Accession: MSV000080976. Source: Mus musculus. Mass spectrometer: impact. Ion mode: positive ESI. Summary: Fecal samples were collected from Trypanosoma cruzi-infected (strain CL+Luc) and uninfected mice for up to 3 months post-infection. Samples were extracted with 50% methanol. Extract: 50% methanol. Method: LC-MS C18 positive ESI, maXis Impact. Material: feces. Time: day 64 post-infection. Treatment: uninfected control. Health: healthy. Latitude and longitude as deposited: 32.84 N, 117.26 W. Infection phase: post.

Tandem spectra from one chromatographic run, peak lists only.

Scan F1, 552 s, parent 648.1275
117.096=100;
175.137=77;
133.090=74;
157.127=50;
233.178=43;
87.049=39;
505.332=38;
447.293=38;
389.253=37;
177.116=35

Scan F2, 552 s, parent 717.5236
117.096=100;
175.137=89;
389.252=54;
447.296=53;
505.336=52;
233.178=45;
157.127=43;
563.378=40;
115.081=36;
621.422=36

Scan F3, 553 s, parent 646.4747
117.096=100;
175.136=65;
133.091=50;
447.295=48;
389.252=43;
115.080=39;
505.336=39;
563.379=32;
157.127=31;
625.375=30

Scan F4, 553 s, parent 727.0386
117.096=100;
447.294=81;
175.137=70;
389.253=69;
505.336=67;
563.377=67;
621.420=56;
233.179=47;
679.461=42;
186.128=38

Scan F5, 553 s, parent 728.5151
447.295=100;
505.335=96;
117.096=90;
389.254=88;
563.379=72;
621.419=64;
679.462=58;
175.137=55;
186.129=44;
233.178=43

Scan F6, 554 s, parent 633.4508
117.096=100;
175.137=74;
389.253=54;
505.330=53;
447.292=53;
133.091=46;
563.376=46;
87.050=41;
157.127=40;
233.178=39

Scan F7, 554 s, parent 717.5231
117.095=100;
175.137=88;
447.295=71;
505.335=65;
389.254=64;
233.178=48;
115.080=46;
563.375=43;
157.126=43;
621.420=40

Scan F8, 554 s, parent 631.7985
175.138=100;
117.096=100;
389.252=74;
133.091=69;
447.290=68;
505.333=64;
349.186=52;
563.378=47;
177.116=44;
87.050=44

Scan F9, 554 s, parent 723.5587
117.096=100;
175.137=92;
447.295=71;
505.336=70;
389.253=61;
563.379=51;
621.420=44;
233.178=41;
99.086=36;
157.127=34

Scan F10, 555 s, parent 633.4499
117.096=100;
447.294=86;
505.332=78;
175.138=77;
389.252=67;
133.091=52;
563.376=49;
349.186=49;
233.178=43;
621.418=42

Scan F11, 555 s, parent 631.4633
117.096=100;
447.291=82;
175.138=71;
505.334=65;
389.252=64;
133.090=50;
621.419=43;
349.188=39;
563.377=37;
157.127=30

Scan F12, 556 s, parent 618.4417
117.095=100;
175.137=81;
447.295=67;
133.091=62;
389.253=61;
563.377=48;
233.176=45;
87.050=42;
595.368=40;
505.335=39
